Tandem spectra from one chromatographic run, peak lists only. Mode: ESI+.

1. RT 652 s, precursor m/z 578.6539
578.659,999
576.640,169
300.323,163
268.299,134
284.331,82
296.330,81
270.313,81
267.272,78
324.360,64
562.620,47
284.299,44
282.313,43
323.331,42
338.379,41
576.415,37
271.322,35
575.393,35
269.301,33

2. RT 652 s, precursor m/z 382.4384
382.437,999
380.423,235
96.098,40
194.157,33
195.115,31
213.044,30
188.024,29

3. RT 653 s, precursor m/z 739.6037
739.605,999
442.382,25
737.513,24
285.174,23
736.591,22
311.291,20
671.598,20
485.366,20
135.124,17
474.382,16
522.595,16

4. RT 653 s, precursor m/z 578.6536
578.658,999
300.325,216
296.330,165
352.389,122
576.635,112
239.239,101
326.375,99
270.317,98
562.631,87
295.297,57
268.297,55
267.269,55
256.258,53
324.361,46
301.324,43
312.364,42
340.385,39
325.361,37

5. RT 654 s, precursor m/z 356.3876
300.326,999
354.409,782
301.330,191
282.318,56
310.352,44
283.317,32

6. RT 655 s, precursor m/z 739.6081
739.607,999
95.090,29
485.331,26
221.107,26
679.412,26
241.059,25
124.089,24
153.100,23
234.201,23
460.235,21
95.054,20
175.148,20
657.008,20
664.573,20
379.203,19
291.273,19

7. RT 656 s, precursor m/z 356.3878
300.325,999
354.409,513
301.328,174
282.315,98

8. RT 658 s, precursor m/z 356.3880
300.325,999
354.409,496
301.330,191
282.314,111

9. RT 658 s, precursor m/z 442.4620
340.393,999
338.373,847
356.388,733
424.453,272
357.392,241
341.398,179
339.381,172
442.468,110
240.271,107
233.113,102
425.460,86
142.122,76
237.123,75
366.397,74
394.442,74
355.349,69
212.241,67
300.325,67

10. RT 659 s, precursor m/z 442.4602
340.391,999
356.387,743
338.378,659
341.397,332
339.387,180
424.450,154
357.388,146
442.457,136
170.158,82
211.188,81
149.136,78
282.315,78
310.349,76
98.097,71
109.105,70
340.352,70
268.309,68
270.285,68

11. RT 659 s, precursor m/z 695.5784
695.580,999
693.475,27
648.046,20
355.376,19
397.304,18
271.211,17
329.378,17
373.394,17
651.542,17
691.160,17
395.665,16
202.067,16

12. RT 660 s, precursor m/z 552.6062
550.625,999
552.604,955
296.330,899
356.386,304
297.331,152
300.322,110
267.269,107
282.309,92
357.390,91
549.487,66
284.326,63
298.345,59
534.594,54
268.270,54
535.602,48
549.609,47
550.490,43
338.374,41

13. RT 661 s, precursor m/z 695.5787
695.578,999
213.062,27
225.159,21
354.375,17
658.565,16
527.391,16
328.358,15
145.056,15
329.302,15
309.143,15
559.505,15
692.648,15
693.430,15
302.153,14
568.529,14
691.727,14

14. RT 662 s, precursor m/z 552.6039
550.623,999
552.605,982
296.330,816
356.387,395
297.333,175
357.388,155
300.324,154
267.268,125
534.590,99
282.316,82
550.492,80
298.352,72
535.595,66
338.377,58
301.322,42
549.486,42
240.269,41
272.286,41

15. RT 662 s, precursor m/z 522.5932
522.594,999
270.314,69
268.301,53
296.328,43
520.576,21
506.555,18
328.356,14
300.317,13
97.111,12
269.305,11
272.297,11
271.320,11
339.377,9
356.391,9
212.230,9
352.393,9
324.355,9
256.266,8

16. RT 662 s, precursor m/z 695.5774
695.578,999
213.067,57
692.531,44
218.136,43
295.292,34
176.085,32
693.734,32
693.422,31
312.323,30
693.471,30
328.359,29
357.369,29
119.084,28
217.102,27
241.063,27
223.152,26
125.102,26
632.596,25

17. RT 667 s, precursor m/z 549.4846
549.485,999
296.329,638
356.387,434
267.270,232
284.331,206
534.594,139
270.312,94
300.333,91
338.377,91
298.341,88
282.317,80
324.359,72
272.290,60
297.336,59
268.278,53
340.388,49
268.299,48
352.390,46

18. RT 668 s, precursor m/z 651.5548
651.553,999
648.735,230
649.735,155
649.535,35
649.656,32
649.464,30
399.271,24
340.391,23
648.647,23
355.368,20
647.707,17
125.100,17
112.111,17
227.026,16
282.308,16
328.361,15
238.113,15
338.379,15

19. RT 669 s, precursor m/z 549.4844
549.488,999
296.331,767
356.390,339
267.267,245
534.596,121
282.309,103
338.387,78
270.310,77
298.314,66
268.268,56
268.313,56
352.384,52
324.364,51
268.295,49
357.379,47
300.333,46
285.340,44
326.366,44

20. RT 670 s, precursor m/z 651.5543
651.554,999
648.735,233
649.741,128
649.543,32
648.812,19
340.395,19
308.324,19
179.071,19
283.265,18
300.284,17
193.159,16
320.227,16
328.360,14
225.070,14
181.086,14
219.105,14
182.191,13
648.637,13

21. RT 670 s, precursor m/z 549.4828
549.486,999
296.331,563
356.389,253
267.266,162
300.324,127
534.602,89
270.316,85
298.348,60
326.377,50
111.126,45
95.088,44
268.267,35
272.293,34
282.323,33
340.400,30
205.084,30
256.297,27
547.490,25

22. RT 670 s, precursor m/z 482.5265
328.356,999
480.550,405
329.362,199
356.385,151
354.373,135
338.374,127
352.356,126
300.318,109
370.368,91
353.353,88
357.389,85
310.349,85
339.374,78
298.309,75
282.310,71
184.208,65
240.234,58
97.107,57

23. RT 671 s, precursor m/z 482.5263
328.356,999
480.547,273
329.365,231
356.391,175
338.376,131
354.368,131
352.355,120
300.324,96
336.361,91
282.315,68
310.349,60
311.344,49
102.100,44
267.264,43
357.389,37
358.351,37
312.372,36
174.138,32

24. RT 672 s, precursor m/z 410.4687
410.470,999
408.413,56
352.397,53
408.454,51
145.107,50
366.157,43
334.159,41
268.313,36
266.134,33
251.140,32

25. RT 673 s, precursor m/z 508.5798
508.580,999
356.388,205
357.390,29
284.333,25
256.298,23
338.376,17

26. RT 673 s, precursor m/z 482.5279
328.356,999
356.384,234
329.360,210
480.545,152
336.359,107
352.352,95
310.345,84
370.368,74
286.267,73
329.321,62
338.382,59
282.315,55
357.391,49
311.340,44
338.358,43
284.336,42
237.118,38
464.462,34

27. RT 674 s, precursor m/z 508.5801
508.580,999
356.387,190
357.390,36
256.300,25
338.375,24
284.330,23

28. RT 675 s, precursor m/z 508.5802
508.581,999
356.388,213
357.389,41
284.329,31
256.300,27
338.376,21
339.380,7

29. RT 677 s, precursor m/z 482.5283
328.355,999
329.361,261
356.386,126
480.551,125
310.348,67
357.389,65
352.356,60
354.370,59
370.376,53
282.319,48
338.380,44

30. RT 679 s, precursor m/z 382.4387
382.438,999
380.424,632
229.084,62
121.072,55
205.020,54
338.382,52
220.109,49
323.149,47
315.113,46

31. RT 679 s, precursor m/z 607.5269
607.527,999
296.330,50
352.394,45
267.268,35
323.332,22
354.371,22
590.654,16
297.338,15
604.652,14
605.404,14
284.330,14
310.307,13
340.393,13
352.354,13
300.331,12
439.339,11
605.648,9
95.092,9

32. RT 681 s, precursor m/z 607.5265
607.527,999
267.267,41
296.335,25
590.657,17
352.395,15
328.356,11
591.672,10
298.349,10
324.337,10
605.670,10
370.367,9
352.363,9
353.394,9
284.339,9
310.311,8
355.252,7
324.365,7
604.682,7

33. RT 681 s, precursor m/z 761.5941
184.077,999
761.586,795
211.096,179
505.354,140
185.082,81
483.368,80
125.098,70
212.101,63
506.359,53
251.151,49
120.972,48
486.291,48
633.439,46
101.076,44
551.505,43
544.508,41
573.479,41
233.107,41

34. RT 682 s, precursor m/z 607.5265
607.526,999
323.330,45
267.268,28
296.331,23
590.660,21
352.395,18
284.328,16
282.279,14
604.668,13
310.315,13
439.332,13
324.332,12
328.357,11
604.645,11
299.315,9
605.669,8
355.244,8
299.296,7

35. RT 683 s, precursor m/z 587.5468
587.545,999
375.205,19
312.302,16
298.342,15
205.107,15
236.152,13
311.290,13
373.245,13
340.352,12
361.311,12
247.096,12

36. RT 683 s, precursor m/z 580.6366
578.656,999
580.636,509
300.328,266
324.360,160
352.391,113
296.320,79
313.369,67
267.270,61
301.347,58
270.316,52
295.299,52
326.376,46
325.368,43
298.342,39
578.446,37
340.399,37
301.265,36
562.656,36

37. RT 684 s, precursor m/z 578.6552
578.657,999
300.327,235
576.640,128
270.312,119
324.367,100
326.379,75
562.632,68
268.304,64
296.334,63
267.266,54
323.334,52
282.313,46
340.399,45
284.328,40
325.364,37
338.381,37
174.187,35
296.302,33

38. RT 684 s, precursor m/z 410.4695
410.470,999
408.442,77
175.031,69
408.491,63
217.109,55
245.132,52
352.395,52
243.924,51
339.377,51

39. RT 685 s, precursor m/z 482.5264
328.356,999
329.361,180
356.389,110
480.546,81
310.344,68
357.382,38
330.357,36

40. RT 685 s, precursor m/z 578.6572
578.653,999
576.645,225
300.324,155
324.361,141
268.298,112
326.376,93
296.326,74
340.389,74
295.298,73
282.312,69
270.321,67
325.363,54
562.623,48
324.319,45
326.348,44
284.341,40
323.340,40
576.430,40

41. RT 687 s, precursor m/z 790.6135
722.628,999
723.631,460
184.076,269
420.267,267
724.631,154
421.271,92
185.082,54
236.150,35
723.542,32

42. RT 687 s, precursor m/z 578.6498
578.655,999
300.323,123
324.360,107
296.332,86
576.651,85
352.390,76
270.315,69
562.629,62
326.383,58
268.272,47
268.294,47
284.328,47
240.239,41
295.294,40
576.571,33
256.297,30
561.570,29
282.311,28

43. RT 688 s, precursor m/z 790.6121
722.624,999
723.628,615
184.075,292
420.269,252
724.627,122
421.271,62

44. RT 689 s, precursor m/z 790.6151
722.630,999
723.629,472
420.270,209
184.075,181
724.633,82
421.277,58
725.631,42
722.538,36

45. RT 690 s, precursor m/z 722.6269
722.623,999
685.432,138
272.290,84
495.248,57
205.125,50
149.141,46
719.460,44
298.309,40
653.956,40
181.084,38

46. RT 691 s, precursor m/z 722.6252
722.623,999
685.432,250
356.384,123
587.555,84
318.224,79
340.282,75
719.799,74
133.981,71
587.528,65
338.377,64
720.764,62
166.098,60
191.184,54
461.180,54

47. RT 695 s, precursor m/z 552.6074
550.626,999
552.604,976
296.332,941
297.333,271
534.595,188
356.386,178
300.327,128
535.599,84
267.260,71
282.321,62
298.337,57
357.388,52
284.332,48
268.297,47
272.292,45
338.371,41
550.492,31

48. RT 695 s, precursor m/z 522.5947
522.594,999
296.330,45
282.312,41
270.317,37
268.296,34
328.354,31
356.382,26
520.578,22
286.308,18
240.264,15
256.299,14
297.333,13
506.571,13
481.288,12
239.237,12
507.588,11
271.323,10
329.356,10

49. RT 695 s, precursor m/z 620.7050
620.704,999
300.325,133
540.003,82
282.315,42
477.982,38
301.328,36
393.972,36
475.990,33
312.359,32
455.984,28
284.329,24
493.999,23
618.679,21
366.377,20
457.969,17
541.014,17
282.271,17
604.617,16

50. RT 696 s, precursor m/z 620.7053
620.705,999
300.323,190
540.003,93
618.694,35
475.995,35
301.328,34
282.318,32
415.975,32
312.361,25
477.985,25
618.625,23
355.249,20
604.626,16
494.004,14
310.350,13
558.017,13
296.326,12
343.344,11

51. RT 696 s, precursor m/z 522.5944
522.595,999
268.300,69
296.330,56
270.317,35
520.579,33
328.350,22
269.307,22
338.370,19
282.313,18
297.334,17
226.252,13
352.394,13
298.303,12
506.579,12
300.331,11
286.311,10
195.184,10
132.106,9

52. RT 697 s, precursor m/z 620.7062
620.707,999
300.327,121
540.002,66
558.008,40
477.991,40
301.329,35
618.684,26
282.312,21
604.647,20
475.992,19
413.980,18
300.286,17
351.964,16
333.942,16
455.982,16
269.936,15
415.972,14
299.278,14

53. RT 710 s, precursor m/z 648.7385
648.735,999
646.729,126
328.352,77
277.104,69
354.374,67
324.351,65
489.340,63
533.318,62
408.181,56
370.375,54
387.324,54
591.269,54
408.455,53

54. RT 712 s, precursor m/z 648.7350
648.735,999
646.730,292
504.477,81
339.379,68
340.383,67
367.369,65
369.426,63
645.443,61
365.239,60
374.285,57
352.290,54
309.161,53
326.390,52
324.309,51
338.380,50

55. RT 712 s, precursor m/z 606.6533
606.652,999
296.330,134
323.330,118
267.271,105
352.387,88
284.325,57
604.662,51
590.664,49
340.395,45
111.120,34
356.387,32
294.314,26
328.359,26
268.266,25
310.343,24
271.312,22
282.308,22
603.398,21

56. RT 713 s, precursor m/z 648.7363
648.734,999
646.715,218
382.365,72
263.203,70
297.107,67
300.306,64
328.374,56
298.265,54
197.142,53
352.302,53
324.324,52
284.090,51
109.104,49
341.398,49
645.616,48

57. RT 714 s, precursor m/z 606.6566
606.656,999
267.266,119
296.329,107
323.326,93
590.665,73
604.672,51
270.322,50
604.641,49
352.393,48
284.329,43
356.388,33
297.332,31
282.302,29
324.340,26
588.645,25
586.601,24
352.319,24
386.180,24

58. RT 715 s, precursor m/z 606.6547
606.655,999
323.329,73
296.328,71
267.265,56
604.646,46
352.385,29
268.270,27
590.665,26
286.306,25
356.379,22
282.312,21
338.379,21
425.656,20
354.378,19
296.244,18
323.904,18
219.051,17
590.461,17

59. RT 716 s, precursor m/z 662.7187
662.720,999
660.702,74
495.254,70
300.318,68
352.399,63
261.146,62
340.405,62
601.525,61
338.374,60
237.058,52
246.240,51
323.336,48
203.062,46
269.296,45

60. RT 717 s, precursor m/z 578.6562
578.656,999
300.327,218
576.637,164
324.366,118
352.396,83
562.623,61
270.318,61
295.299,56
338.380,54
326.377,52
268.300,48
325.369,47
563.638,44
296.338,41
282.319,37
356.390,36
114.130,31
267.269,30

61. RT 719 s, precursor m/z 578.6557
578.655,999
300.325,121
576.647,111
352.390,106
326.375,85
296.335,82
295.302,79
324.358,77
562.626,69
270.318,60
267.270,49
284.329,41
111.120,38
256.297,35
575.409,33
282.319,32
97.113,32
323.330,32

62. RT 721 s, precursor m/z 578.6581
578.657,999
576.649,154
296.330,142
300.324,116
284.336,104
270.309,88
324.363,83
326.374,70
282.317,63
297.328,56
239.239,49
267.270,43
340.389,43
123.124,39
327.377,39
268.299,38
352.380,38
323.342,33

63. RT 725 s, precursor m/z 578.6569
578.655,999
300.325,134
576.649,116
326.377,93
296.327,89
324.362,71
270.317,56
282.317,47
338.378,46
267.262,32
328.350,29
310.333,26
352.395,26
111.122,25
295.302,24
268.299,24
284.332,24
310.304,23

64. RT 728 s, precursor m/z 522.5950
522.594,999
268.298,76
296.330,70
270.314,58
328.358,49
297.333,30
520.583,29
506.557,19
271.320,19
212.247,13
520.301,12
496.834,12
254.288,11
507.610,11
479.228,11
142.953,10
265.124,10
370.393,10

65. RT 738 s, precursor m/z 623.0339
623.031,999
540.006,840
477.990,404
558.019,297
393.969,254
455.984,232
413.978,170
475.995,164
415.969,159
331.957,120
351.965,92
541.008,85
226.950,82
289.944,77
620.702,63
395.962,62
291.943,50
269.936,48

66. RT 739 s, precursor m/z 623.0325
540.007,999
623.033,974
558.017,427
477.988,327
393.970,302
475.991,215
455.985,211
413.976,150
351.959,141
415.971,125
541.005,106
289.940,90
331.951,86
395.967,83
290.927,77
457.984,75
373.962,72
353.956,70

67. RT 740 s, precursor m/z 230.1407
230.140,999
124.090,435
149.084,279
148.089,271
107.065,127
189.117,118
190.109,65
172.086,52
150.078,47
155.980,32
191.091,24
174.061,23
204.945,23
121.085,23
188.066,19

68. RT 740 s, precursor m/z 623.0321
540.005,999
623.033,987
477.990,429
558.016,322
393.968,260
475.993,244
455.987,171
541.005,163
413.975,134
351.959,119
415.973,118
331.954,117
457.984,104
353.955,103
289.943,59
168.008,58
373.963,58
287.948,56

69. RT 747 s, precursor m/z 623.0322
623.034,999
540.006,961
477.989,454
558.016,353
475.993,252
393.969,221
455.987,220
415.971,182
413.976,157
331.952,142
351.960,134
541.009,111
289.945,89
457.986,70
291.938,53
353.955,50
269.936,49
395.966,48

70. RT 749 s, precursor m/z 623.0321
623.033,999
540.006,986
477.989,360
558.017,301
475.994,195
455.987,194
393.972,188
415.972,159
413.976,132
331.953,100
541.011,98
351.961,88
289.946,68
353.954,63
395.966,47
457.984,43
274.932,42
559.019,41

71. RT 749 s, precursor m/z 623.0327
540.005,999
623.033,944
477.988,393
558.016,370
475.993,251
455.985,225
393.969,206
413.975,150
415.970,140
331.953,116
541.009,115
351.957,84
353.955,67
289.943,63
457.985,58
291.938,50
478.984,48
287.948,43

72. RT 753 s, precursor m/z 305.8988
226.893,999
224.898,290
172.864,200
198.902,173
254.888,167
135.973,151
225.910,149
282.878,139
246.864,115
215.890,106
218.869,103
220.892,97
104.114,96
253.914,86
221.916,84
159.965,83
210.886,77
225.861,77

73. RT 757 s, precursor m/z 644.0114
644.010,999
602.025,218
622.020,105
581.147,91
549.636,75
623.049,75
603.044,71
444.943,67
372.899,66
620.646,65
502.212,63
578.648,63
477.984,60
333.952,60
478.461,58
179.995,55
528.226,55
562.005,55

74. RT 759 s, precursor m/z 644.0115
644.012,999
602.034,254
622.010,103
491.353,86
603.030,80
317.330,54
467.933,53
536.680,53
250.945,51
349.955,51
601.710,51
403.146,50
540.013,50
451.708,49
408.295,48
265.862,47
583.029,46
582.016,45

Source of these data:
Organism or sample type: Trachymyrmex septentrionalis
Acquired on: impact
Sample: treatment: Trichoderma sp. JKS1879; extract: dichloromethane-methanol 2:1
Project: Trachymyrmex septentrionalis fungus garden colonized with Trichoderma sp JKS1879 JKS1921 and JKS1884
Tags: Fungus garden, Trichoderma
